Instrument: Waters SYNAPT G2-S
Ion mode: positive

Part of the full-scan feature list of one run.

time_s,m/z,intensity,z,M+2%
770,536.643,1.2e3,3,-
770,810.747,1.1e3,-,-
770,778.399,9.3e2,-,-
770,555.944,8.6e2,3,-
770,541.270,7.8e2,-,-
770,507.291,7.4e2,3,-
770,683.408,6.3e2,2,-
770,705.419,5.9e2,2,-
770,483.178,5.5e2,-,-
770,526.597,5.5e2,3,-
770,279.194,4.8e2,-,-
770,734.377,4.7e2,-,-
770,771.459,4.5e2,-,-
770,771.608,4.5e2,1,-
770,778.903,4.3e2,-,-
770,617.369,3.9e2,-,-
770,520.316,3.9e2,3,-
770,727.933,3.6e2,-,-
770,749.947,3.5e2,-,-
770,165.139,2.9e2,-,-
770,589.518,2.2e2,-,-
770,787.674,1.5e2,-,-
775,273.167,2.2e3,-,-
775,756.387,8.3e2,2,-
775,734.877,7.3e2,-,-
775,800.414,5.2e2,-,-
775,229.106,4.7e2,-,-
775,844.735,4.2e2,-,-
775,175.132,4.1e2,-,-
775,541.611,4.0e2,-,-
775,216.130,3.1e2,-,-
775,690.345,2.8e2,-,-
775,124.076,2.8e2,-,-
775,775.923,2.4e2,-,-
775,492.616,2.1e2,3,-
775,271.114,1.9e2,-,-
775,259.150,1.7e2,-,-
778,375.212,3.2e2,-,-
778,139.124,2.9e2,-,-
778,636.906,2.6e2,-,-
778,273.131,2.5e2,-,-
778,668.338,2.5e2,-,-
778,151.097,1.6e2,-,-
783,811.750,5.0e2,-,-
783,245.136,4.3e2,-,-
783,177.114,3.6e2,-,-
783,595.350,3.5e2,-,-
783,778.761,3.1e2,-,-
783,302.079,2.6e2,-,-
783,394.302,1.7e2,-,-
786,399.178,6.0e2,-,-
786,201.110,4.7e2,-,-
786,729.671,4.0e2,-,-
786,114.067,3.7e2,-,-
786,313.234,3.4e2,-,-
786,180.114,2.6e2,-,-
786,200.237,2.3e2,-,-
789,171.100,1.2e3,-,-
789,187.095,6.9e2,-,-
789,107.061,4.2e2,-,-
789,269.209,3.6e2,-,-
789,156.080,2.6e2,-,-
789,184.112,2.4e2,-,-
789,277.104,2.1e2,-,-
794,107.967,1.6e3,-,-
794,360.243,1.5e3,-,-
794,213.111,1.5e3,-,-
794,148.087,1.1e3,-,-
794,437.876,9.3e2,-,-
794,315.177,9.2e2,-,-
794,271.188,8.9e2,-,-
794,165.113,8.2e2,-,-
794,185.115,8.2e2,-,-
794,166.097,7.9e2,-,-
794,799.694,7.5e2,-,-
794,175.954,7.3e2,-,-
794,109.076,6.4e2,-,-
794,150.103,5.0e2,-,-
794,361.146,3.3e2,-,-
794,242.848,2.9e2,-,-
798,243.120,1.2e3,-,-
798,105.954,1.2e3,-,-
798,189.114,9.8e2,-,-
798,178.122,7.1e2,-,-
798,136.087,5.7e2,-,-
798,150.128,5.2e2,-,-
803,247.167,1.3e3,-,-
803,144.982,1.3e3,-,-
803,146.980,5.6e2,-,-
806,132.955,1.9e3,-,-
806,103.956,1.8e3,-,-
806,137.965,7.2e2,-,-
806,161.983,7.0e2,-,-
806,133.064,7.0e2,-,-
806,197.916,6.6e2,-,-
806,290.074,4.3e2,-,-
811,122.965,1.8e3,-,-
811,156.890,7.2e2,-,-
811,186.900,1.8e2,-,-
814,123.955,5.6e2,-,-
814,127.980,2.9e2,-,-
814,154.966,2.3e2,-,-
818,158.003,4.7e2,-,-
818,139.964,3.4e2,-,-
818,101.986,1.8e2,-,-
822,102.013,1.8e3,-,-
822,160.964,5.3e2,-,-
822,162.938,3.8e2,-,-
822,244.917,3.3e2,-,-
822,242.882,2.9e2,-,-
822,100.932,2.6e2,-,-
826,111.969,1.1e3,-,-
826,114.962,8.2e2,-,-
826,239.957,6.3e2,-,-
826,210.940,5.8e2,-,-
826,189.945,4.7e2,-,-
826,181.985,4.4e2,-,-
826,151.947,3.7e2,-,-
826,295.837,3.7e2,-,-
826,212.919,3.5e2,-,-
826,177.956,3.3e2,-,-
826,112.979,3.3e2,-,-
826,347.816,3.1e2,-,-
826,206.947,2.8e2,-,-
826,343.807,2.5e2,-,-
826,331.843,2.4e2,-,-
826,336.861,2.3e2,-,-
826,157.898,1.9e2,-,-
826,212.415,1.9e2,-,-
830,138.964,1.0e3,-,-
830,219.898,6.9e2,-,-
830,275.888,6.1e2,-,-
830,197.909,5.8e2,-,-
830,339.831,3.4e2,-,-
830,217.895,3.2e2,-,-
830,168.926,3.0e2,-,-
830,176.936,2.9e2,-,-
830,110.961,2.9e2,-,-
830,173.870,2.4e2,-,-
830,373.811,2.1e2,-,-
830,361.818,2.0e2,-,-
830,154.990,1.9e2,-,-
834,142.967,1.8e3,-,-
834,172.977,1.6e3,-,-
834,131.951,1.1e3,-,-
834,124.956,8.6e2,-,-
834,168.918,4.8e2,-,-
834,310.936,4.7e2,-,-
834,219.928,4.1e2,-,-
834,155.960,4.0e2,-,-
834,325.868,3.8e2,-,-
834,329.845,3.6e2,-,-
834,285.882,3.4e2,-,-
834,172.862,3.2e2,-,-
834,280.866,3.1e2,-,-
834,171.944,3.1e2,-,-
834,244.913,2.8e2,-,-
834,255.945,2.7e2,-,-
834,235.874,2.7e2,-,-
834,130.978,2.6e2,-,-
834,297.831,2.4e2,-,-
834,308.870,1.9e2,-,-
839,135.993,7.0e2,-,-
839,411.755,5.4e2,-,-
839,263.871,3.8e2,-,-
839,303.882,3.2e2,-,-
839,339.897,2.8e2,-,-
839,190.953,2.3e2,-,-
839,156.967,1.7e2,-,-
842,201.887,1.0e3,-,-
842,375.847,3.0e2,-,-
842,213.889,2.9e2,-,-
842,312.848,2.5e2,-,-
842,228.382,2.0e2,-,-
842,226.396,1.8e2,-,-
845,228.891,3.8e2,-,-
845,114.965,3.8e2,-,-
845,128.951,2.5e2,-,-
845,223.959,2.2e2,-,-
845,305.863,1.8e2,-,-
850,218.868,4.0e2,-,-
850,408.852,2.8e2,-,-
850,127.973,2.6e2,-,-
850,276.889,2.6e2,-,-
853,251.910,3.7e2,-,-
853,166.933,3.4e2,-,-
853,348.887,3.1e2,-,-
853,198.928,2.9e2,-,-
853,270.919,2.5e2,-,-
858,335.861,3.8e2,-,-
858,238.935,3.0e2,-,-
862,309.178,2.1e2,-,-
862,114.960,1.4e2,-,-
866,263.906,4.0e2,-,-
866,358.841,2.6e2,-,-
866,169.905,2.5e2,-,-
866,207.942,2.0e2,-,-
866,118.922,1.2e2,-,-
870,271.908,2.6e2,-,-
870,229.155,1.6e2,-,-
873,261.130,1.7e2,-,-
873,161.982,1.3e2,-,-
878,322.888,3.1e2,-,-
878,329.848,2.5e2,-,-
